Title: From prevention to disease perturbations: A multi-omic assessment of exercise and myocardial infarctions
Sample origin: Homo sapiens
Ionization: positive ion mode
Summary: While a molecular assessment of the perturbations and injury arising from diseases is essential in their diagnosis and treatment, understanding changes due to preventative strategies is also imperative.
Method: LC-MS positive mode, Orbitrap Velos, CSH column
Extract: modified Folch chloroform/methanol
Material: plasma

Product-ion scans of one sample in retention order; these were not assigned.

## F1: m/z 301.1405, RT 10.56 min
mz: 171.009 173.187 227.134 228.288 240.219 241.061 242.267 243.073 245.030 257.129 269.092 272.302 282.276 283.277
RA: 11 8 10 7 13 29 18 8 44 10 10 49 100 58

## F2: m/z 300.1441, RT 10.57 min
mz: 171.105 215.042 225.285 239.949 241.288 242.109 242.944 252.153 254.306 256.048 264.295 265.274 282.232 283.160
RA: 3 6 4 9 3 6 4 4 5 3 3 3 100 24

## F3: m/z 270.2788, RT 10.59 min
mz: 128.983 181.219 185.152 210.099 211.058 213.065 223.259 224.223 228.200 235.203 240.168 252.238 253.245 267.191
RA: 10 12 8 13 33 11 11 10 48 7 9 100 23 11

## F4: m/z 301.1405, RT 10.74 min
mz: 215.074 218.911 240.265 241.216 245.072 254.292 259.205 268.268 269.335 271.122 272.324 273.165 282.268 283.196
RA: 3 3 12 4 8 3 2 100 32 2 7 5 7 17

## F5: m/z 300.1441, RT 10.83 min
mz: 154.174 161.165 188.099 189.173 201.883 206.219 241.100 258.011 258.914 268.337 272.266 282.248 283.190 291.265
RA: 9 8 14 12 7 8 24 11 14 64 100 61 24 7

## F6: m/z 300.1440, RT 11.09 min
mz: 167.966 200.229 235.136 240.121 242.216 243.114 254.805 256.171 257.163 276.897 281.203 282.146 283.289 284.066
RA: 18 8 8 36 18 13 7 8 17 13 24 100 48 7

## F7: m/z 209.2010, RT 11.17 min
mz: 110.918 139.107 148.984 167.017 182.172 191.016
RA: 1 14 100 47 9 82

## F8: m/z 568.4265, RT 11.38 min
mz: 145.058 185.068 187.239 197.140 209.116 337.403 338.302 429.345 430.336 458.317 476.361 550.482 551.438 568.435
RA: 2 2 2 2 2 2 35 5 10 3 100 7 2 3

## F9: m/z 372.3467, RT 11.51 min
mz: 129.055 241.161 242.159 259.323 260.189 270.302 283.337 287.057 311.370 312.357 354.381 355.212 372.342
RA: 56 2 1 2 5 100 1 2 2 2 2 1 59

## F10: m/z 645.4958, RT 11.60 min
mz: 184.057 341.250 587.011 627.428 628.464
RA: 100 2 1 11 2

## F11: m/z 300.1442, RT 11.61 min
mz: 123.158 167.982 191.115 197.143 199.212 214.998 240.067 241.168 242.121 246.284 255.309 272.281 282.237 283.228
RA: 6 7 8 7 5 8 27 25 13 19 11 70 100 42

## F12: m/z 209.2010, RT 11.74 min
mz: 139.140 149.010 153.185 167.010 182.181 190.987
RA: 15 95 2 57 9 100

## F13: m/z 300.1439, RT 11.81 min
mz: 97.069 199.121 225.166 226.159 239.994 241.130 242.078 254.307 256.028 263.962 265.121 272.318 282.308 283.239
RA: 13 17 19 24 64 26 19 34 12 15 22 32 100 98

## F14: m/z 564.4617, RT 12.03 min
mz: 265.303 270.324 271.240 288.328 321.235 546.431 547.365
RA: 1 100 2 2 21 39 3

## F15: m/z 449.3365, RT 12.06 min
mz: 141.112 290.121 291.122 298.278 309.046 363.917 364.818 385.949 389.225 390.962 405.082 413.367 431.306 432.139
RA: 19 17 13 22 15 30 18 10 29 14 13 26 100 13

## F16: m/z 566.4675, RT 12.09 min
mz: 270.279 271.282 272.286 321.206 322.210 547.456 548.458 566.468
RA: 64 66 5 16 21 19 4 100

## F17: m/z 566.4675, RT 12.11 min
mz: 270.309 271.292 272.287 321.215 322.227 547.489 548.469
RA: 100 98 12 17 21 67 22

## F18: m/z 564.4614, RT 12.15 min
mz: 265.197 270.224 270.839 288.348 321.176 382.236 546.395 547.313
RA: 2 100 3 2 24 2 51 3

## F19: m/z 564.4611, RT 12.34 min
mz: 265.051 270.258 271.315 321.160 382.297 479.059 503.385 506.580 508.370 519.988 527.495 545.597 546.432 547.435
RA: 3 100 6 30 8 3 4 3 12 2 3 9 45 23

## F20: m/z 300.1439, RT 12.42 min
mz: 167.933 200.036 212.251 214.950 240.083 242.159 246.986 254.310 258.990 265.018 272.317 281.157 283.255 291.058
RA: 14 13 13 18 51 34 22 17 52 32 88 39 100 15

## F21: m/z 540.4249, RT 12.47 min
mz: 169.070 181.079 197.145 241.094 270.294 297.146 494.501 522.440 523.414 540.430
RA: 2 1 2 1 66 10 1 12 1 100

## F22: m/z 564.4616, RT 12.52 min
mz: 265.125 270.291 288.308 321.193 382.231 508.382 546.419 547.346
RA: 2 100 1 28 4 8 43 1

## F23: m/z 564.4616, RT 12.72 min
mz: 265.175 270.236 271.176 321.199 382.419 478.996 504.170 506.200 508.376 518.582 545.494 546.428 547.349 564.459
RA: 3 72 6 14 3 4 2 3 36 4 10 36 21 100

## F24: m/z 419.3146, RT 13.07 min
mz: 71.033 85.087 99.111 127.064 148.982 167.042 261.047 272.997 275.035 279.096 289.209 293.100 307.252 401.247
RA: 10 26 1 88 8 3 7 1 100 3 4 41 1 3

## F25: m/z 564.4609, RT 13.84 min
mz: 221.117 265.147 270.280 321.163 508.369 546.442
RA: 3 8 100 3 22 16

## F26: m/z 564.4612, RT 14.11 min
mz: 221.122 237.085 265.130 270.271 288.269 450.328 507.389 508.382 536.465 546.445 547.337
RA: 2 3 8 100 2 2 12 97 4 22 2

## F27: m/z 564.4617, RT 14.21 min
mz: 237.220 240.100 265.201 270.269 288.242 321.119 382.153 507.412 508.428 509.435 536.516 546.434 547.366 564.470
RA: 2 1 8 75 2 2 1 8 64 2 4 23 7 100

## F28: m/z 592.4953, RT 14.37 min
mz: 265.133 298.306 299.254 316.318 321.182 574.465 575.449
RA: 1 100 2 2 18 40 2

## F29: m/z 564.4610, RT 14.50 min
mz: 221.176 265.178 270.277 321.156 507.396 508.371 545.708 546.452 547.346
RA: 3 13 100 2 1 23 2 18 7

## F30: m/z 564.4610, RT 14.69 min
mz: 221.096 237.135 265.125 270.285 288.240 321.173 338.250 382.245 507.425 508.404 509.039 536.482 546.452 547.456
RA: 2 4 10 100 2 2 1 2 10 74 2 5 29 3
